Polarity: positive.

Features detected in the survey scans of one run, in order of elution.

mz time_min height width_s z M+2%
215.125 17.72 6.2e1 16 - -
680.686 17.72 6.1e1 4 - -
442.413 17.72 5.2e1 6 - -
967.805 17.72 4.6e1 5 - -
366.317 17.72 1.5e2 45 - -
655.544 17.72 1.3e2 12 - -
490.411 17.72 1.3e2 8 - -
476.402 17.72 1.2e2 12 - -
678.675 17.72 8.3e1 8 - -
718.716 17.72 4.4e1 6 - -
546.471 17.73 1.5e2 6 - -
656.560 17.73 1.5e2 6 - -
626.546 17.73 1.4e2 3 - -
466.411 17.73 1.2e2 11 - -
417.311 17.73 1.1e2 21 - -
217.102 17.73 1.1e2 10 - -
526.526 17.73 8.8e1 5 - -
434.358 17.73 5.9e1 5 - -
712.607 17.74 1.5e2 5 - -
629.525 17.74 1.5e2 11 - -
594.588 17.74 1.4e2 6 - -
558.473 17.74 1.3e2 7 - -
423.354 17.74 1.3e2 7 - -
431.327 17.74 1.2e2 23 - -
669.553 17.74 1.2e2 13 - -
662.644 17.74 1.2e2 4 - -
660.623 17.74 1.1e2 6 - -
511.489 17.74 1.1e2 5 - -
690.668 17.74 9.2e1 11 - -
380.317 17.74 9.1e1 5 - -
474.381 17.74 9.0e1 8 - -
725.609 17.74 8.5e1 6 - -
313.232 17.74 8.5e1 13 - -
664.662 17.74 8.5e1 5 - -
716.692 17.74 5.4e1 7 - -
964.788 17.74 4.1e1 4 - -
407.330 17.75 1.6e2 27 - -
453.399 17.75 1.5e2 10 - -
588.525 17.75 1.4e2 7 - -
335.275 17.75 1.3e2 11 - -
568.566 17.75 1.0e2 6 - -
457.345 17.75 1.0e2 8 - -
696.591 17.75 9.5e1 6 - -
610.499 17.75 9.5e1 4 - -
732.574 17.75 9.0e1 3 - -
710.591 17.75 8.9e1 5 - -
525.407 17.75 8.4e1 5 - -
638.644 17.75 8.4e1 7 - -
747.582 17.75 7.2e1 4 - -
368.294 17.75 6.3e1 4 - -
367.316 17.75 5.4e1 7 - -
772.228 17.75 4.2e1 4 - -
580.563 17.76 1.6e2 6 - -
584.489 17.76 1.5e2 11 - -
684.587 17.76 1.4e2 4 - -
602.548 17.76 1.2e2 4 - -
544.461 17.76 1.2e2 15 - -
610.608 17.76 1.2e2 8 - -
395.331 17.76 1.1e2 21 - -
746.566 17.76 1.1e2 14 - -
654.552 17.76 1.1e2 4 - -
411.354 17.76 1.1e2 12 - -
502.407 17.76 1.0e2 15 - -
371.272 17.76 6.5e1 3 - -
759.212 17.76 5.2e1 4 - -
512.406 17.77 1.3e2 6 - -
657.549 17.77 1.3e2 11 - -
435.360 17.77 1.3e2 17 - -
540.531 17.77 1.3e2 7 - -
525.505 17.77 1.3e2 11 - -
488.396 17.77 1.0e2 8 - -
512.496 17.77 8.2e1 3 - -
719.549 17.77 8.2e1 7 - -
420.338 17.77 7.5e1 9 - -
422.353 17.77 7.4e1 3 - -
436.369 17.77 7.3e1 6 - -
702.682 17.77 6.1e1 5 - -
706.711 17.77 5.7e1 3 - -
1003.851 17.77 5.3e1 3 - -
494.444 17.77 1.5e2 15 - -
506.441 17.77 1.4e2 6 - -
409.345 17.77 1.4e2 9 - -
492.428 17.77 1.3e2 22 - -
702.542 17.77 1.3e2 5 - -
429.313 17.77 1.2e2 27 - -
721.558 17.77 1.1e2 4 - -
394.335 17.77 7.4e1 5 - -
427.390 17.77 7.1e1 3 - -
472.368 17.77 6.3e1 6 - -
433.343 17.78 1.5e2 24 - -
480.429 17.78 1.4e2 4 - -
439.387 17.78 1.4e2 72 - -
469.426 17.78 1.3e2 5 - -
471.361 17.78 9.8e1 9 - -
457.350 17.78 9.2e1 22 - -
500.401 17.78 8.6e1 3 - -
921.732 17.78 5.3e1 3 - -
413.375 17.78 5.2e1 5 - -
229.140 17.78 4.6e1 3 - -
105.954 17.79 1.1e2 3 - -
425.367 17.79 1.1e2 6 - -
610.179 17.79 7.3e1 6 - -
445.793 17.81 1.4e2 2 - -
104.009 17.82 1.3e2 3 - -
165.986 17.83 6.9e1 4 - -
145.922 17.83 1.5e2 4 - -
183.959 17.83 1.3e2 4 - -
137.966 17.83 6.0e1 8 - -
178.992 17.83 5.0e1 6 - -
148.934 17.84 7.6e1 3 - -
189.961 17.84 4.6e1 3 - -
284.834 17.85 1.1e2 4 - -
170.964 17.85 7.9e1 3 - -
199.979 17.86 9.0e1 4 - -
300.893 17.87 1.4e2 8 - -
158.003 17.87 1.2e2 12 - -
126.963 17.87 5.9e1 7 - -
253.836 17.87 4.0e1 3 - -
300.888 17.88 1.2e2 4 - -
301.882 17.88 5.8e1 6 - -
163.992 17.88 5.6e1 10 - -
404.782 17.88 4.6e1 2 - -
153.991 17.88 3.7e1 5 - -
289.850 17.88 1.1e2 3 - -
190.980 17.88 9.6e1 10 - -
277.860 17.88 8.1e1 9 - -
326.878 17.88 8.0e1 4 - -
123.958 17.88 7.9e1 9 - -
140.957 17.88 6.5e1 20 - -
312.883 17.88 6.4e1 3 - -
398.760 17.88 5.0e1 7 - -
279.862 17.88 4.7e1 8 - -
392.757 17.88 3.9e1 3 - -
334.864 17.88 3.5e1 5 - -
512.813 17.89 4.4e1 8 - -
309.874 17.89 4.2e1 5 - -
313.901 17.89 3.4e1 4 - -
130.008 17.90 9.1e1 11 - -
105.963 17.90 7.4e1 9 - -
152.955 17.90 6.4e1 10 - -
192.974 17.90 5.0e1 4 - -
308.884 17.90 4.6e1 3 - -
303.879 17.91 1.4e2 12 - -
110.520 17.91 8.5e1 12 - -
156.972 17.91 8.3e1 11 - -
112.962 17.91 6.3e1 17 - -
298.878 17.91 5.7e1 5 - -
307.874 17.91 5.5e1 6 - -
138.993 17.91 4.9e1 7 - -
165.984 17.91 4.5e1 12 - -
371.785 17.91 4.4e1 4 - -
416.784 17.91 4.4e1 8 - -
314.885 17.91 3.5e1 4 - -
259.881 17.92 6.9e1 4 - -
453.777 17.93 7.0e1 5 - -
155.986 17.93 6.7e1 4 - -
525.708 17.93 3.5e1 6 - -
169.978 17.94 1.1e2 12 - -
375.788 17.94 4.2e1 7 - -
404.796 17.94 4.0e1 3 - -
304.888 17.94 1.0e2 7 - -
275.886 17.94 1.0e2 12 - -
125.956 17.94 6.9e1 5 - -
494.805 17.94 5.4e1 5 - -
262.867 17.94 4.6e1 8 - -
129.953 17.94 3.8e1 4 - -
398.752 17.94 3.3e1 4 - -
199.987 17.95 4.9e1 9 - -
180.989 17.95 4.1e1 14 - -
146.977 17.96 4.8e1 9 - -
140.962 17.97 4.7e1 3 - -
147.969 17.98 1.0e2 13 - -
254.858 17.98 8.6e1 10 - -
183.987 17.98 5.3e1 8 - -
305.884 17.98 5.1e1 3 - -
152.999 17.98 4.3e1 10 - -
129.957 17.98 3.6e1 8 - -
127.968 17.98 3.4e1 6 - -
263.865 17.99 5.8e1 23 - -
276.890 17.99 5.7e1 3 - -
200.998 17.99 5.3e1 9 - -
480.715 17.99 5.7e1 11 - -
481.713 17.99 4.4e1 5 - -
145.931 18.01 5.1e1 10 - -
142.962 18.02 1.3e2 22 - -
363.787 18.02 1.3e2 19 - -
276.895 18.02 6.2e1 11 - -
247.942 18.02 5.8e1 13 - -
244.869 18.02 4.8e1 13 - -
597.642 18.02 4.5e1 12 - -
131.971 18.02 3.9e1 18 - -
363.783 18.03 1.2e2 9 1 -
256.873 18.03 8.6e1 4 - -
318.795 18.03 6.8e1 9 - -
453.772 18.03 5.9e1 5 - -
114.967 18.04 1.2e2 24 - -
288.889 18.04 4.5e1 7 - -
102.012 18.04 4.2e1 7 - -
259.887 18.05 1.0e2 11 - -
126.965 18.05 5.0e1 13 - -
169.977 18.07 4.9e1 7 - -
509.712 18.07 4.4e1 3 - -
247.938 18.08 5.0e1 4 - -
260.873 18.09 3.6e1 3 - -
115.967 18.10 7.6e1 20 - -
247.862 18.10 3.4e1 7 - -
254.855 18.11 5.2e1 7 - -
184.983 18.11 4.2e1 5 - -
453.769 18.11 3.4e1 7 - -
509.716 18.15 3.3e1 4 - -
259.887 18.16 5.0e1 4 - -
149.954 18.19 8.5e1 4 - -
258.879 18.29 9.7e1 7 - -
143.958 18.32 6.1e1 9 - -
139.965 18.35 7.5e1 19 - -
154.968 18.39 3.4e1 4 - -
258.883 18.42 6.3e1 10 - -
145.929 18.43 4.7e1 9 - -
263.866 18.43 3.4e1 10 - -
182.972 18.45 5.0e1 4 - -
246.858 18.51 6.1e1 4 - -
158.001 18.51 4.7e1 12 - -
145.930 18.54 5.7e1 6 - -
143.959 18.60 6.3e1 65 - -
246.858 18.62 3.9e1 5 - -
258.880 18.68 3.9e1 4 - -
100.932 18.69 3.3e1 48 - -
145.929 18.72 4.9e1 13 - -
186.956 18.72 3.3e1 5 - -
145.936 18.74 6.2e1 6 - -
246.860 18.79 4.0e1 10 - -
139.964 18.87 3.2e1 10 - -
146.937 18.98 5.3e1 48 - -
128.949 19.03 4.9e1 20 - -
145.933 19.09 6.5e1 18 - -
186.957 19.14 3.3e1 21 - -
117.935 19.18 6.3e1 58 - -
145.928 19.20 4.8e1 11 - -
145.932 19.26 6.3e1 8 - -
143.959 19.41 5.8e1 10 - -
